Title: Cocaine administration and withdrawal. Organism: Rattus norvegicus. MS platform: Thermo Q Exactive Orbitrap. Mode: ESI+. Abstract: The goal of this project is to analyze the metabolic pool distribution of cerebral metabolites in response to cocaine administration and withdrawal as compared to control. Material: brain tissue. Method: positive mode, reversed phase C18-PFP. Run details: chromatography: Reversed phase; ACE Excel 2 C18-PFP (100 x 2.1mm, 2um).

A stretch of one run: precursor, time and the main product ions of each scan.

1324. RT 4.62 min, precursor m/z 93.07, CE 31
      m/z Rel. Int.
    61.22        38
    73.94        12
    75.12       100
    77.18        20
    79.23        15

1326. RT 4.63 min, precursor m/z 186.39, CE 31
      m/z Rel. Int.
   123.20        14
   140.30        14
   140.96        12
   151.06        13
   153.82        25
   155.07        22
   167.10        14
   168.16        50
   169.05       100
   170.04        17

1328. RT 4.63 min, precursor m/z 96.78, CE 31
      m/z Rel. Int.
    55.21       100
    67.24         8
    69.16        97
    79.20        89

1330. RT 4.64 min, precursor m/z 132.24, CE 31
      m/z Rel. Int.
    86.12       100

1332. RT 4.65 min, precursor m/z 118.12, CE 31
      m/z Rel. Int.
    72.12       100

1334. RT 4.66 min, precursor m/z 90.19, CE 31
      m/z Rel. Int.
    59.04         5
    60.75        10
    61.45        53
    62.11        81
    72.02       100
    90.09         7

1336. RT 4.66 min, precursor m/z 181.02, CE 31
      m/z Rel. Int.
   132.29         4
   133.17        63
   134.14       100
   135.19        22
   148.95        22
   162.01         4
   163.09         8

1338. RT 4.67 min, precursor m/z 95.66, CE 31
      m/z Rel. Int.
    67.28        29
    68.18       100
    78.20        56

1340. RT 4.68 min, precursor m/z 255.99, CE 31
      m/z Rel. Int.
   239.12       100

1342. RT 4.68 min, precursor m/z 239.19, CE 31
      m/z Rel. Int.
   133.18        22
   147.17       100
   148.15         6
   175.15        92
   176.19         7
   188.13         5
   221.14        19

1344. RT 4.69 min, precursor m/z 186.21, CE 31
      m/z Rel. Int.
   110.03        89
   111.14        13
   139.15        15
   149.14        16
   153.01        13
   154.07        18
   157.10        17
   167.14       100
   168.15        38
   169.04        64

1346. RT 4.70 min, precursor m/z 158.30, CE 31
      m/z Rel. Int.
   102.11       100
   103.13         5
   116.12         5

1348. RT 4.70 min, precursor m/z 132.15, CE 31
      m/z Rel. Int.
    86.16       100

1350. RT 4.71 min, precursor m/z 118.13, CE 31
      m/z Rel. Int.
    72.13       100

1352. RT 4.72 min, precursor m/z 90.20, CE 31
      m/z Rel. Int.
    58.31         6
    61.35        57
    61.97        99
    72.06       100
    73.17         4
    90.11        10

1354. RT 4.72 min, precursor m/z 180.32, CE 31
      m/z Rel. Int.
   132.31         7
   133.14        59
   134.15       100
   135.10        22
   162.02         5
   163.10        11

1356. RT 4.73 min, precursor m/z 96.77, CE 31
      m/z Rel. Int.
    55.08       100
    66.91         8
    69.14        72
    79.15        89
    97.02         7

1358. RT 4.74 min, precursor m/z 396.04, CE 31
      m/z Rel. Int.
   153.00       100
   264.25        16
   264.93        27
   349.09        15
   350.27        12
   352.35        17
   363.13        14
   367.08        18
   377.16        32
   378.14        31

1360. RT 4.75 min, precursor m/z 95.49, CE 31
      m/z Rel. Int.
    67.29       100
    83.21        37

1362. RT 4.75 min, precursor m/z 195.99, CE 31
      m/z Rel. Int.
   151.12        14
   163.26        23
   164.06       100
   167.13         5
   177.14        10
   178.09        10
   179.13         4

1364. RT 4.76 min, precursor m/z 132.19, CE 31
      m/z Rel. Int.
    86.15       100

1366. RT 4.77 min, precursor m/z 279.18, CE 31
      m/z Rel. Int.
   201.05       100
   202.13        11
   279.12         7

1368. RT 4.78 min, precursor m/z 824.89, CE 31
      m/z Rel. Int.
   685.77        58
   768.63        29
   779.02        58
   779.93        52
   780.61        29
   797.01        27
   805.60        63
   806.33        99
   807.25       100
   811.14        31

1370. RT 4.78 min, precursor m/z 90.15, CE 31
      m/z Rel. Int.
    57.50         5
    60.67        10
    61.29        16
    61.92       100
    72.10        72

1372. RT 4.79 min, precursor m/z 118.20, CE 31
      m/z Rel. Int.
    72.11       100

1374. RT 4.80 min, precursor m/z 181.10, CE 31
      m/z Rel. Int.
   133.09        60
   134.14       100
   135.10        24
   149.06        12
   163.13         5

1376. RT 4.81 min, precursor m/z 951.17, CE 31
      m/z Rel. Int.
   745.79        51
   793.58        38
   898.41        31
   904.90        31
   913.13        58
   931.61       100
   932.68        72
   933.48        59
   937.88        37
   939.18        31

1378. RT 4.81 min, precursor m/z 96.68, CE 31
      m/z Rel. Int.
    55.18       100
    67.41         4
    68.36         8
    69.16        76
    79.05        51

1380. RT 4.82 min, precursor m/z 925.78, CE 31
      m/z Rel. Int.
   853.37        38
   861.48        90
   867.57        45
   881.33        67
   882.65        74
   902.68        40
   903.90        90
   906.23        88
   907.51        51
   908.73       100

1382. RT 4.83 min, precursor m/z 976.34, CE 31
      m/z Rel. Int.
   873.38        28
   890.39        29
   914.44        54
   938.70        22
   948.61        56
   956.52        53
   957.78        88
   958.57       100
   965.73        25
   966.54        23

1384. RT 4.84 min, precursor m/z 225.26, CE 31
      m/z Rel. Int.
   100.10       100
   143.17         8

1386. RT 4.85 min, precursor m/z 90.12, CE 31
      m/z Rel. Int.
    60.81        14
    61.85       100
    72.07        69
    90.17         5

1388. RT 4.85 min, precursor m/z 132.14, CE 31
      m/z Rel. Int.
    86.10       100

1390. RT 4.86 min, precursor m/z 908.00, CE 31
      m/z Rel. Int.
   765.59        45
   864.08       100
   864.89        70
   875.21        46
   884.43        53
   886.51        80
   887.79        56
   888.50        65
   891.92        97
   893.95        63

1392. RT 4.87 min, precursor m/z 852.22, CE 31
      m/z Rel. Int.
   702.66        67
   736.74        35
   749.74        35
   816.48       100
   818.51        51
   826.03        73
   833.24        39
   834.44        35
   836.20        80
   843.43        82

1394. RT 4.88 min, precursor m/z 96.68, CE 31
      m/z Rel. Int.
    55.15       100
    67.12         5
    69.06        68
    79.12        67
    97.04        11

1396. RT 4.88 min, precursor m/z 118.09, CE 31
      m/z Rel. Int.
    72.11       100

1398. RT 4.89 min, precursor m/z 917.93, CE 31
      m/z Rel. Int.
   768.50        32
   847.36        35
   884.07        41
   885.67        42
   889.64       100
   894.69        39
   898.37        82
   900.47        57
   901.70        38
   904.83        43

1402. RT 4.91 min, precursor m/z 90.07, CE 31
      m/z Rel. Int.
    60.63        11
    61.30        32
    62.04       100
    72.08        89
    90.13         5

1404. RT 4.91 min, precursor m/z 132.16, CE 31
      m/z Rel. Int.
    86.12       100

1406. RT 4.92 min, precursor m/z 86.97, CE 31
      m/z Rel. Int.
    55.17        17
    69.06       100

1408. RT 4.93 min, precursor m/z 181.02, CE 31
      m/z Rel. Int.
   132.30         5
   133.13        56
   134.13       100
   135.10        21
   149.00        10
   161.99         5
   163.06         8

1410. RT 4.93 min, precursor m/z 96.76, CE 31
      m/z Rel. Int.
    55.05        77
    67.24         5
    68.03         7
    69.14       100
    79.06        57

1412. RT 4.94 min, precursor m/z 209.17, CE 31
      m/z Rel. Int.
   194.15       100
   195.15        11
   209.19        61

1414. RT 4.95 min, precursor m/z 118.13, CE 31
      m/z Rel. Int.
    72.09       100

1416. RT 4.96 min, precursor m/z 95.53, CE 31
      m/z Rel. Int.
    63.06        81
    67.17       100
    77.19        35

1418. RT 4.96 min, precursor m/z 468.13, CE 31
      m/z Rel. Int.
   393.40        40
   423.20        26
   424.73        30
   435.19        52
   436.65        23
   439.38        27
   449.20       100
   450.37        48
   451.26        28
   468.25        26

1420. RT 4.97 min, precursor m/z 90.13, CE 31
      m/z Rel. Int.
    58.14         4
    60.37         6
    61.54        92
    62.16        74
    72.11       100
    90.03        14

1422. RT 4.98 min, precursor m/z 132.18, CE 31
      m/z Rel. Int.
    86.10       100

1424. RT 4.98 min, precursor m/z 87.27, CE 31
      m/z Rel. Int.
    55.11        40
    57.25         7
    69.08       100

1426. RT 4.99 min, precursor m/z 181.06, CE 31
      m/z Rel. Int.
   132.35         4
   133.14        60
   134.13       100
   135.11        22
   149.02         8
   162.05         4
   163.08         6

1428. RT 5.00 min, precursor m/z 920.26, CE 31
      m/z Rel. Int.
   737.25        47
   776.90        59
   782.88        66
   806.16        74
   871.86        57
   875.80        69
   900.98        36
   901.97        38
   906.87       100
   918.74        67

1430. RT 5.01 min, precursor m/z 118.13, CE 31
      m/z Rel. Int.
    72.11       100

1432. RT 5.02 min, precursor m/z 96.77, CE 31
      m/z Rel. Int.
    55.19        87
    69.21       100
    79.20        63
    97.14        10

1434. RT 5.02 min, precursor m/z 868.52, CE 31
      m/z Rel. Int.
   493.53        26
   789.04        69
   791.01        32
   794.32        38
   831.50        26
   834.67        39
   835.36       100
   849.45        26
   850.71        29
   851.91        88

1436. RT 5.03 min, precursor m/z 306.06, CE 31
      m/z Rel. Int.
   145.04         7
   216.69         6
   288.89       100

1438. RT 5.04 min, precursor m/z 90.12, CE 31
      m/z Rel. Int.
    60.99        17
    61.95       100
    72.10        77
    90.22         6

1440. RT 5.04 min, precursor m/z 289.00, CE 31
      m/z Rel. Int.
   118.19        10
   144.07         8
   243.08         4
   270.24       100
   271.22        32

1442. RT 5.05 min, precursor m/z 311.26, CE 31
      m/z Rel. Int.
   237.08        16
   264.81        15
   267.14        10
   278.13        27
   279.08        22
   283.27        12
   284.14        13
   292.62        29
   293.26        41
   311.31       100

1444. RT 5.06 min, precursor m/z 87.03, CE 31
      m/z Rel. Int.
    55.08       100
    57.24        10
    69.10        97

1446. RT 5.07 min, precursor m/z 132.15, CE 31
      m/z Rel. Int.
    86.16       100

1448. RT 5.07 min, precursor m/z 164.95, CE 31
      m/z Rel. Int.
   132.03         7
   133.12       100

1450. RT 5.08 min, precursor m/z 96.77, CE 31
      m/z Rel. Int.
    55.11        95
    67.80         8
    69.16       100
    79.16        79

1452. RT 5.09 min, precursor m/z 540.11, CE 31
      m/z Rel. Int.
   493.12        39
   503.58        36
   504.39        51
   506.81        36
   507.54        58
   509.24        41
   521.30       100
   522.15        55
   523.13        85
   527.48        52

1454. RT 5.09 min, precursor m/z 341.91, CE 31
      m/z Rel. Int.
   324.99       100

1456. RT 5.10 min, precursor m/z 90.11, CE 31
      m/z Rel. Int.
    61.20        35
    62.01       100
    72.04        95
    73.18         7
    90.05        11

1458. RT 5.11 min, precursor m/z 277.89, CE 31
      m/z Rel. Int.
   201.08        54
   219.12        27
   221.15        30
   230.93        32
   235.18        58
   241.20        30
   244.97       100
   246.00        31
   259.19        89
   260.16        80

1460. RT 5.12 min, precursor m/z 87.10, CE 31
      m/z Rel. Int.
    55.06       100
    57.11        12
    69.13        72

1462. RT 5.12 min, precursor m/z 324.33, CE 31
      m/z Rel. Int.
   100.10        32
   113.16        10
   221.26         9
   244.23         9
   280.27        10
   287.30        20
   288.29        20
   305.33        32
   306.27       100
   307.36         8

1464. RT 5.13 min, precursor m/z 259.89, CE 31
      m/z Rel. Int.
   167.03        28
   185.05       100
   186.14        13
   199.20        10
   204.13        59
   213.13        11
   227.06        33
   231.09        10
   241.12        53
   242.14        12

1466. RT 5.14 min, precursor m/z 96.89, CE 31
      m/z Rel. Int.
    55.19       100
    68.98        86
    69.71         7
    79.18        75

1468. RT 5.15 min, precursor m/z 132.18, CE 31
      m/z Rel. Int.
    86.14       100

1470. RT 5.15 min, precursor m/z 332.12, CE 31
      m/z Rel. Int.
   297.09       100

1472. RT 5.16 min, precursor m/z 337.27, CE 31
      m/z Rel. Int.
   197.03        11
   263.20        73
   277.15        16
   291.11        13
   304.38        28
   305.10        51
   319.20       100
   320.12        36
   336.88        18
   337.54        13

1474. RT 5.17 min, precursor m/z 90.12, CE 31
      m/z Rel. Int.
    60.91        28
    61.95       100
    72.11        84
    90.11         6

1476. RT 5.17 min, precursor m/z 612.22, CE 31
      m/z Rel. Int.
   355.13        43
   356.05        28
   565.30        55
   566.27        34
   579.37        41
   581.39        24
   593.21        35
   594.31        63
   595.24       100
   601.36        29

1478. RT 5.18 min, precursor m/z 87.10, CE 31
      m/z Rel. Int.
    55.07       100
    57.14        10
    69.09        57

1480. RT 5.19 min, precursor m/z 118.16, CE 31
      m/z Rel. Int.
    72.14       100

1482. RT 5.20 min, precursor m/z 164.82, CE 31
      m/z Rel. Int.
   132.02        21
   132.96       100
   134.02         6

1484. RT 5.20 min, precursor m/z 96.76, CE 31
      m/z Rel. Int.
    55.21        45
    68.11        28
    69.07       100
    79.14        33
    80.42         6

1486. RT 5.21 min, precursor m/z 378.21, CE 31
      m/z Rel. Int.
   144.42         5
   145.15        23
   216.68        15
   288.54        10
   289.14        24
   360.89       100

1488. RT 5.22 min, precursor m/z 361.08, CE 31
      m/z Rel. Int.
   300.08        18
   314.26        17
   317.55        25
   322.63        32
   329.15        29
   341.22        17
   342.25        33
   343.29        52
   344.22        23
   361.26       100

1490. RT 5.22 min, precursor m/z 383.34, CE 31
      m/z Rel. Int.
   223.41        23
   292.18        34
   293.08        28
   311.30        30
   323.91        27
   336.23        18
   351.35        32
   360.62        23
   365.00        76
   383.39       100

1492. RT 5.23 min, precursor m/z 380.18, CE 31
      m/z Rel. Int.
   145.05        12
   146.01         7
   216.71         8
   217.74         8
   289.07         9
   289.95        22
   361.24        13
   361.98       100
   362.96         6

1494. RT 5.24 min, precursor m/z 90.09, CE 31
      m/z Rel. Int.
    58.09         7
    61.26        84
    62.08       100
    72.14        80

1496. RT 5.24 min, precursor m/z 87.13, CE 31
      m/z Rel. Int.
    55.16       100
    57.19        10
    69.09        70

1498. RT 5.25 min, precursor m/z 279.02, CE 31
      m/z Rel. Int.
   149.06        34
   204.31        14
   204.93       100

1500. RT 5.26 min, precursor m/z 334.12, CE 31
      m/z Rel. Int.
   286.97        61
   288.07        68
   299.22        88
   301.04        96
   302.05        54
   303.09        56
   305.08        45
   315.08       100
   316.10        59
   317.21        48

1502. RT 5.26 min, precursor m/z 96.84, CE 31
      m/z Rel. Int.
    55.12       100
    67.38         7
    68.00         4
    69.25        45
    79.11        28

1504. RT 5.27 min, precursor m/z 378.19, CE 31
      m/z Rel. Int.
   144.43         5
   145.13        24
   216.72        18
   288.36         6
   288.98        31
   360.35        13
   360.96       100

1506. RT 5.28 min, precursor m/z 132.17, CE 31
      m/z Rel. Int.
    86.13       100

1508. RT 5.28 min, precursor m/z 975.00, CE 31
      m/z Rel. Int.
   598.53        12
   600.55       100
   627.55        12
   669.10        14
   927.48        18
   941.42        20
   954.37        12
   956.47        28
   957.29        14
   958.73        40

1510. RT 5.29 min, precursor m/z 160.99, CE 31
      m/z Rel. Int.
   117.06        10
   128.23        13
   129.02       100
   142.12         6
   143.09         9

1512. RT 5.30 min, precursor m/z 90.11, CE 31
      m/z Rel. Int.
    61.42        60
    62.15        54
    72.09       100
    73.11         9
    90.14         7

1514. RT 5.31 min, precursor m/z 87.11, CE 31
      m/z Rel. Int.
    55.10       100
    57.20        11
    69.10        67

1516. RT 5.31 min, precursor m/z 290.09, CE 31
      m/z Rel. Int.
   215.11         5
   233.06         6
   243.12         7
   245.04         6
   257.04        15
   258.09         6
   261.19         6
   271.15        19
   272.28        21
   273.07       100

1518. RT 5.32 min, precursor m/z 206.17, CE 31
      m/z Rel. Int.
   174.02         4
   191.15       100

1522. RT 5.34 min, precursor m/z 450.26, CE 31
      m/z Rel. Int.
   144.98        21
   216.70        14
   288.47         9
   289.12        31
   360.89         7
   432.92       100

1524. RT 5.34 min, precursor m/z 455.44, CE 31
      m/z Rel. Int.
   236.31        30
   318.27        23
   380.58        22
   384.43        33
   408.08        25
   423.12        55
   436.25        34
   437.11       100
   445.78        39
   455.49        78

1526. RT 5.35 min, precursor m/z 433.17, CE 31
      m/z Rel. Int.
   145.08        37
   372.93       100
   376.16        35
   386.62        50
   400.04        29
   401.19        89
   402.35        31
   405.43        30
   414.20        49
   415.18        70
